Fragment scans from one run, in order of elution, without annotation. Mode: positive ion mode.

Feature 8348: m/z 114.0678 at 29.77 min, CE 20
70.065[100]

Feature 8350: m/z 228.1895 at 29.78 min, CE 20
67.054[83] 81.070[59] 95.086[100] 109.102[81]

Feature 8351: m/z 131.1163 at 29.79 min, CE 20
73.066[100] 86.097[50]

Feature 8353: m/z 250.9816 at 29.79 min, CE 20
196.967[59] 223.976[100] 241.987[65]

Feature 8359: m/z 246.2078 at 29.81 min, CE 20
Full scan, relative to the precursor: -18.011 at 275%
246.207[100]

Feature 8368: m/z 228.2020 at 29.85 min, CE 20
67.054[44] 81.070[74] 95.086[100] 109.101[56]

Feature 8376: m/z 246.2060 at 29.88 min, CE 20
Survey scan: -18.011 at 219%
246.204[100]

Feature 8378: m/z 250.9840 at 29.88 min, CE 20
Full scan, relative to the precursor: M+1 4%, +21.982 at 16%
196.968[59] 223.977[100] 241.987[53]

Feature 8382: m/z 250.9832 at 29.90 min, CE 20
196.967[51] 223.976[100] 241.987[81] 250.987[40]

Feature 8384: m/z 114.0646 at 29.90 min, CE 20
114.068[100]

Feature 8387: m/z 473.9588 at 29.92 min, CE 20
473.959[100]

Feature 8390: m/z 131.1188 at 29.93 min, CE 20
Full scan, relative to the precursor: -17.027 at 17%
73.065[100] 86.097[93]

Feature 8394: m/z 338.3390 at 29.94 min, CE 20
338.342[100]

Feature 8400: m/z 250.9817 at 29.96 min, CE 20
196.966[52] 223.977[72] 241.987[100]

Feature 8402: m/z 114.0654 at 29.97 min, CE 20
70.066[100]

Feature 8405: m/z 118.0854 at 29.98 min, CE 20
72.081[100]

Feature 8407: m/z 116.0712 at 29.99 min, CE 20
72.081[100]

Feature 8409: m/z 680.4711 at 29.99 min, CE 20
607.388[20] 663.456[100] 664.459[47] 665.462[12]

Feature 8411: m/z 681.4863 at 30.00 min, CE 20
607.392[18] 663.456[100] 664.459[45] 665.467[13]

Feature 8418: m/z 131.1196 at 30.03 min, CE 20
73.065[100] 86.097[80]

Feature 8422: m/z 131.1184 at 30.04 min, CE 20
73.066[100] 86.097[62]

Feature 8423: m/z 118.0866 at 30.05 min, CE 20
72.081[100]

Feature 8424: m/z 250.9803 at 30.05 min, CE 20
196.966[96] 223.976[100] 241.988[100]

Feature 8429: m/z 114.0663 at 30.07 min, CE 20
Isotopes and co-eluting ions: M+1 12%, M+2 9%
70.065[100]

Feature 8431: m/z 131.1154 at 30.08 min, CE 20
73.065[74] 86.097[100]

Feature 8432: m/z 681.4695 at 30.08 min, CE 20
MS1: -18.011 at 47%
607.392[30] 663.457[100] 664.457[66] 665.459[16]

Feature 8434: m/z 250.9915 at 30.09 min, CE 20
196.967[68] 223.978[100] 241.987[72]

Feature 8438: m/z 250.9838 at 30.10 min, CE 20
196.966[79] 223.975[100] 241.988[66] 250.987[52]

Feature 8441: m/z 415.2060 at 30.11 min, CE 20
119.085[100]

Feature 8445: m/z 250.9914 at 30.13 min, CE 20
196.965[43] 223.977[100] 241.988[71] 250.989[41]

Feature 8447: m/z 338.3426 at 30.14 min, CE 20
90.055[100] 338.342[67]

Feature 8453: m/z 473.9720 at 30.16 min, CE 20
464.963[100]

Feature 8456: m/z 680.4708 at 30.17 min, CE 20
607.392[22] 663.457[100] 664.460[47]

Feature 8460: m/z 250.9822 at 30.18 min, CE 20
196.966[100] 223.977[90] 241.988[98]

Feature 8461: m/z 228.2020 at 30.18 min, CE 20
67.055[28] 81.071[37] 95.085[100] 109.102[46]

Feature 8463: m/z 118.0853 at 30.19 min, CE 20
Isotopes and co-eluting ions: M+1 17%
72.081[100]

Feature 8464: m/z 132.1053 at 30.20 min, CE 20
73.065[81] 86.097[100]

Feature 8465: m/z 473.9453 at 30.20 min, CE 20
473.957[100]

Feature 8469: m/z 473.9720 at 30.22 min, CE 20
464.963[100]

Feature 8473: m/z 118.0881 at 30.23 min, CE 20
72.081[100]

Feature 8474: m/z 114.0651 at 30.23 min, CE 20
70.065[100] 114.066[98]

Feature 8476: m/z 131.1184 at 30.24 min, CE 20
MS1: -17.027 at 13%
73.065[71] 86.097[100]

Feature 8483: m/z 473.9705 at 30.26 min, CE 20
473.960[100]

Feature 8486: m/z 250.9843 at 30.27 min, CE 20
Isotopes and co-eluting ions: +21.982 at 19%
196.967[71] 223.976[100] 241.988[78] 250.987[62]

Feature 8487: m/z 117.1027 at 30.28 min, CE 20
72.081[100]

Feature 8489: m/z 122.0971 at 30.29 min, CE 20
122.098[100]

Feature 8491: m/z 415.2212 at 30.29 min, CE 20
119.086[100]

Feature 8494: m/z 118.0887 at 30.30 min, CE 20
72.081[100]

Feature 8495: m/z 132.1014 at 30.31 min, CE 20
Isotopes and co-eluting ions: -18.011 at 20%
86.097[100]

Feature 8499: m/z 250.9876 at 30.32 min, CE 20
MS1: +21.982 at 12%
196.968[50] 223.978[100] 241.987[84] 250.988[73]

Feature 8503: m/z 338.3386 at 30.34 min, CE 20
90.055[100] 338.340[74]

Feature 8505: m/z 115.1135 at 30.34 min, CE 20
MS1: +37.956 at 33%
70.065[100] 72.081[94]

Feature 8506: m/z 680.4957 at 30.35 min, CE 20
607.393[19] 663.456[100] 664.459[56] 665.466[14]

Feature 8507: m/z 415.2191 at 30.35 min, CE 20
119.087[100]

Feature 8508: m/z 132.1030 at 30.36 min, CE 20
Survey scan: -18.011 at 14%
86.097[100]

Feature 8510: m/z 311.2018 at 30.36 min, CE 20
91.055[100]

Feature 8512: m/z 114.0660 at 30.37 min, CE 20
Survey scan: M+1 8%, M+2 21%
70.065[74] 114.067[100]

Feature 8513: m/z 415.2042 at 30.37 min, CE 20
119.087[100]

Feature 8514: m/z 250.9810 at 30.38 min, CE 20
196.966[68] 223.976[94] 241.987[100]

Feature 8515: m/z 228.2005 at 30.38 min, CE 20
67.054[61] 83.085[48] 95.086[100] 109.102[64]

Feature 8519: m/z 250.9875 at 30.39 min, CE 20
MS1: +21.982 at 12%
196.966[81] 223.977[92] 241.989[100] 250.988[49]

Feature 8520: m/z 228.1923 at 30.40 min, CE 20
67.054[63] 83.085[54] 95.086[100] 109.101[64]

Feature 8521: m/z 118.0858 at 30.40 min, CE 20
72.081[100]

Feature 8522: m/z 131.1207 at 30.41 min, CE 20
86.098[100]

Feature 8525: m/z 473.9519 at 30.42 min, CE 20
464.957[67] 473.957[100]

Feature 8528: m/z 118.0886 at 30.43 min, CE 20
72.081[100]

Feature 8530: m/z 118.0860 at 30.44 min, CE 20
72.081[100]

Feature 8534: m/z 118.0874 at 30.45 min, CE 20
72.081[100]

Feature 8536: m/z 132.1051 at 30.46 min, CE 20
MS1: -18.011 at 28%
86.097[100]

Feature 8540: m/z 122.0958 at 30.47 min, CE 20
122.097[100]

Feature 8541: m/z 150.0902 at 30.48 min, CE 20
150.094[100]

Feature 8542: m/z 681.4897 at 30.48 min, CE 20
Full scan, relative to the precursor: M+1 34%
607.392[30] 663.457[100] 664.458[72]

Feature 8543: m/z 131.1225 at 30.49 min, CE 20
86.096[100] 89.070[25]

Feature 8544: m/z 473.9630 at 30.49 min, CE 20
464.958[74] 473.958[100]

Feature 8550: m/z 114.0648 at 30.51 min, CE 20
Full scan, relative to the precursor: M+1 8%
70.065[100] 114.067[61]

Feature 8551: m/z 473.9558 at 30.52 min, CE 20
464.953[53] 473.955[100]

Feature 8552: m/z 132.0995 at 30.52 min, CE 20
86.097[100]

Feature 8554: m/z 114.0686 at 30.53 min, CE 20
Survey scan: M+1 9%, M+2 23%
114.067[100]

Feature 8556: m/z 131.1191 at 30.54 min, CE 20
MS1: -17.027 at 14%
86.097[100]

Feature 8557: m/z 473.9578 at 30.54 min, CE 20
464.958[53] 473.958[100]

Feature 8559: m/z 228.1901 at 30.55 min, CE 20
67.054[53] 81.070[41] 83.085[59] 95.086[100] 109.101[56]

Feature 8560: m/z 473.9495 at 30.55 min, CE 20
464.962[100]

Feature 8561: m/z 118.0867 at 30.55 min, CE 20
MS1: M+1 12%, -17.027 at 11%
70.065[23] 72.081[100]

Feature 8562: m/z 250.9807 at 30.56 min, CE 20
196.966[59] 223.978[100] 241.987[92]

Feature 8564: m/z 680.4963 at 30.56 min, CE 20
607.396[14] 663.455[100] 664.459[41] 665.459[10]

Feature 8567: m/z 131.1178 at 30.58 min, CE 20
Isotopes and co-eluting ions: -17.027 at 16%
86.097[100]

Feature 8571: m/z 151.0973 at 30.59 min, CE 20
150.092[100]

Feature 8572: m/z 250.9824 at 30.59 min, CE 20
196.966[72] 223.977[100] 241.988[91]

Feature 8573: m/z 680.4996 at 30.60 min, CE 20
607.391[18] 663.456[100] 664.457[42] 665.458[15]

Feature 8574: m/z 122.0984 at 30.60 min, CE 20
122.098[100]

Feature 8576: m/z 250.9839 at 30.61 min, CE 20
196.966[56] 223.977[99] 241.987[100] 250.988[75]

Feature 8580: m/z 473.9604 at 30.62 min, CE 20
464.957[45] 473.963[100]

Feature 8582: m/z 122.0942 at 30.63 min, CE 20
122.097[100]

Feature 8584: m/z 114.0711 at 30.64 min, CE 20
70.065[100]

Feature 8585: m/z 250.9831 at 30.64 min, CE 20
196.967[41] 223.976[88] 241.987[100] 250.986[46]

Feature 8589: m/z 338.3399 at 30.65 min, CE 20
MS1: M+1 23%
90.055[100] 338.343[69]

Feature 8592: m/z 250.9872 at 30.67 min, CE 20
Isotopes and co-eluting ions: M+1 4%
196.966[75] 223.977[95] 241.988[100] 250.987[50]

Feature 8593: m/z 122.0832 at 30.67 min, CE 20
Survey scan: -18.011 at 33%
122.097[100]

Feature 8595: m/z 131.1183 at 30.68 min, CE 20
86.097[100]

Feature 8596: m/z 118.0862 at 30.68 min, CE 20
72.081[100]

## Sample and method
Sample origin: Homo sapiens
Acquired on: Bruker Impact II QqTOF
Sample: clinical group: compensated NAFLD-related cirrhosis; method: HILIC; SeQuant ZIC-pHILIC Column; Bruker Impact II QqTOF; material: serum; chromatography: HILIC; SeQuant ZIC-pHILIC Column
Dataset: Cirrhosis-related metabolomics study
